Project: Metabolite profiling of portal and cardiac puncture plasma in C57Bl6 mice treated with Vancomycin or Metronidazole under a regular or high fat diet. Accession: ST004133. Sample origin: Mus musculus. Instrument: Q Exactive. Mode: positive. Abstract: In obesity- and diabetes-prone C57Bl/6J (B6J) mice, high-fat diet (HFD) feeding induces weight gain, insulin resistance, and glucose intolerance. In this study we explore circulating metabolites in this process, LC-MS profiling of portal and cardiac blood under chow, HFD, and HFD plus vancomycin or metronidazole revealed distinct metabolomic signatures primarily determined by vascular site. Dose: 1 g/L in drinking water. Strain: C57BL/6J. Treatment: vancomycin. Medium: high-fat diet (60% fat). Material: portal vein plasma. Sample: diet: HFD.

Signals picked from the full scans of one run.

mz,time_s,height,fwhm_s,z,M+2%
519.699,341,2.0e5,7,3,-
496.216,343,2.5e5,9,-,-
340.355,343,1.5e6,5,1,-
86.096,343,1.7e5,1,-,-
554.056,343,1.5e5,7,-,-
374.339,344,3.7e5,4,1,-
661.456,344,1.8e5,8,-,-
468.438,344,4.0e5,3,1,7
122.096,344,3.5e5,64,-,-
621.298,344,2.1e5,3,1,-
361.271,344,4.8e5,3,1,-
262.178,344,3.1e5,7,1,-
553.722,344,1.7e5,7,1,-
335.092,345,2.9e5,5,1,-
157.060,345,2.4e5,4,-,-
500.352,345,1.9e5,9,3,-
256.298,346,4.3e5,5,1,-
130.158,347,2.4e6,5,-,-
368.422,347,2.2e6,3,1,4
124.086,347,3.1e5,6,-,-
314.339,347,1.7e5,3,-,-
440.407,347,8.2e5,3,1,5
516.191,347,8.5e5,5,-,-
112.050,347,3.8e5,5,-,-
632.435,347,1.5e5,9,1,-
346.308,348,1.5e6,4,1,2
286.308,348,5.3e5,3,1,-
258.107,348,3.5e5,5,-,-
534.375,348,2.1e5,7,3,-
712.488,348,1.6e5,7,-,-
80.024,348,8.6e5,1,-,-
173.091,348,6.1e5,5,-,-
312.324,348,3.2e5,7,-,-
155.081,348,1.6e5,5,-,-
139.049,348,5.2e5,1,-,-
166.071,349,1.1e6,1,-,-
228.267,349,9.8e5,5,1,-
342.370,349,8.1e5,5,1,3
517.194,349,2.2e5,5,-,-
593.438,349,2.0e5,4,2,-
270.314,349,1.7e5,3,1,-
340.391,349,4.9e5,3,1,-
388.251,350,1.2e6,5,-,-
144.981,350,9.3e5,20,-,-
358.225,350,1.6e5,3,-,-
372.241,350,1.7e5,3,1,-
195.031,350,1.6e5,14,-,-
259.200,351,2.2e5,7,1,-
415.142,351,3.9e5,3,1,-
188.053,351,2.9e5,4,-,-
389.255,351,2.1e5,5,1,-
603.289,351,2.0e5,3,1,-
258.277,351,5.7e5,3,1,-
167.075,351,1.9e5,3,-,-
515.362,351,1.7e5,8,-,-
203.052,352,3.9e5,7,1,-
242.283,352,2.3e5,4,-,-
337.210,352,1.7e5,4,1,-
342.137,352,1.7e5,2,-,-
472.272,352,3.9e5,8,1,-
515.027,352,2.1e5,7,-,-
211.043,352,2.0e5,8,-,-
312.360,352,4.7e5,4,1,-
186.221,352,2.5e5,16,-,-
244.077,353,7.1e5,6,1,-
300.287,353,5.4e5,3,1,-
298.344,353,1.5e5,3,1,-
80.024,353,7.0e5,2,-,-
318.277,353,2.3e5,5,1,-
328.318,353,1.8e5,3,-,-
169.075,353,1.9e5,3,-,-
200.236,354,9.2e5,4,-,-
277.087,354,1.6e5,5,-,-
102.127,354,5.8e5,20,-,-
549.050,354,2.0e5,7,3,-
314.339,354,1.6e5,7,-,-
212.117,354,1.6e6,3,1,-
302.303,354,3.3e5,3,1,-
430.386,354,2.3e5,3,1,-
116.106,354,1.5e5,37,-,-
348.323,355,5.1e5,6,1,-
226.142,355,2.3e5,6,-,-
245.184,355,1.5e6,5,1,-
570.116,355,1.2e6,3,1,12
100.111,355,2.5e5,66,-,-
284.329,356,5.1e5,3,-,-
124.086,356,4.1e5,11,-,-
495.680,356,1.6e5,8,-,-
246.093,356,2.9e5,4,1,-
216.031,356,8.2e5,4,1,5
230.246,356,7.9e5,3,1,-
615.450,356,1.8e5,4,2,-
224.111,356,1.8e5,4,-,-
311.051,357,2.8e5,4,-,-
331.037,357,2.8e5,4,1,-
402.355,358,1.7e5,3,-,-
278.246,358,6.9e5,3,1,-
103.955,358,1.6e5,10,-,-
173.077,359,2.3e5,20,-,-
172.205,359,2.1e5,3,1,-
474.253,359,2.1e5,3,1,-
146.979,359,1.7e6,11,-,-
487.175,359,1.2e6,3,1,5
339.204,359,5.6e5,3,1,-
529.703,359,2.1e5,6,3,-
112.050,359,2.5e6,5,1,-
314.303,359,2.5e5,3,1,-
509.157,359,3.3e5,4,-,-
145.985,360,1.6e5,11,-,-
218.047,360,8.1e5,4,1,5
510.355,360,1.8e5,5,-,-
182.189,361,4.3e5,4,1,-
186.221,362,4.6e5,3,1,-
563.724,362,1.5e5,6,3,-
353.220,362,1.6e6,3,1,3
465.811,362,6.4e5,3,1,100
463.813,362,2.4e5,3,-,-
469.807,362,2.4e5,3,-,-
195.148,362,5.2e5,4,-,-
625.546,362,2.0e5,3,1,-
410.067,362,1.7e5,1,-,-
342.137,363,1.9e6,1,1,-
364.119,363,1.6e6,1,-,-
295.285,363,1.3e6,1,1,38
366.099,363,5.1e5,2,-,-
162.075,363,4.8e5,1,-,-
180.086,363,3.6e5,1,-,-
132.076,363,3.2e5,1,-,-
114.066,363,3.0e5,1,-,-
773.154,363,2.8e5,2,1,24
208.117,363,2.3e5,1,-,-
533.322,363,2.0e5,2,-,-
224.111,363,1.6e5,2,-,-
202.215,363,5.4e5,3,1,-
467.022,363,1.6e5,2,-,-
409.063,363,7.2e5,3,-,-
425.037,363,4.3e5,3,1,-
135.101,363,2.4e5,67,-,-
306.240,363,2.1e5,3,-,-
564.393,363,1.6e5,2,-,-
302.212,363,1.1e6,3,1,6
131.155,363,5.3e5,3,1,-
139.122,363,4.1e5,33,-,-
245.073,363,3.7e5,5,-,-
145.169,363,3.0e5,67,1,-
611.531,363,2.1e5,3,1,-
157.169,364,1.9e5,3,-,-
544.712,364,1.9e5,2,-,-
171.148,364,4.9e5,70,-,-
597.516,364,1.5e5,3,1,-
637.463,365,1.5e5,3,2,-
319.220,365,4.4e5,6,1,-
75.099,365,2.8e5,33,-,-
229.270,365,2.7e5,3,-,-
391.281,365,2.0e5,61,-,-
228.267,366,1.5e6,3,-,-
163.132,366,6.8e5,67,-,-
202.052,366,3.5e5,4,-,-
544.379,366,1.8e5,4,3,-
172.205,366,1.7e5,2,-,-
115.122,366,1.6e5,37,-,-
300.197,366,9.8e5,3,1,6
143.153,366,3.1e5,66,-,-
432.277,366,1.1e6,4,1,4
171.185,366,4.9e5,40,-,-
101.070,366,4.9e5,18,-,-
124.086,366,4.4e5,9,1,-
430.227,367,1.3e6,3,1,3
87.055,367,2.6e5,26,-,-
300.287,367,3.4e5,3,1,-
628.324,367,3.3e5,3,1,-
477.167,367,2.0e5,3,1,-
250.078,368,1.6e6,4,1,-
228.096,368,1.3e6,3,1,-
203.052,368,8.2e5,1,-,-
223.106,368,8.1e5,3,-,-
102.127,368,7.9e5,14,-,-
254.210,368,3.5e5,3,-,-
364.119,368,3.0e5,1,-,-
118.086,368,2.6e5,3,-,-
214.084,369,1.6e5,1,-,-
292.225,369,1.9e5,3,1,-
516.298,369,7.3e5,6,1,-
124.075,370,5.3e5,3,1,-
525.031,370,1.8e5,5,-,-
365.103,370,2.0e6,3,-,-
86.059,370,5.8e5,3,-,-
144.174,371,5.4e5,3,-,-
274.181,371,4.7e5,2,1,-
167.153,371,2.7e5,34,-,-
123.091,371,1.6e5,3,-,-
127.072,371,1.5e5,2,-,-
105.064,371,2.5e5,1,-,-
156.056,371,1.9e5,1,-,-
189.122,371,1.3e6,3,-,-
232.062,371,1.0e6,3,1,-
327.204,371,2.1e5,2,-,-
343.121,371,1.1e6,3,-,-
474.203,371,5.1e5,2,-,-
245.061,372,6.3e5,1,-,-
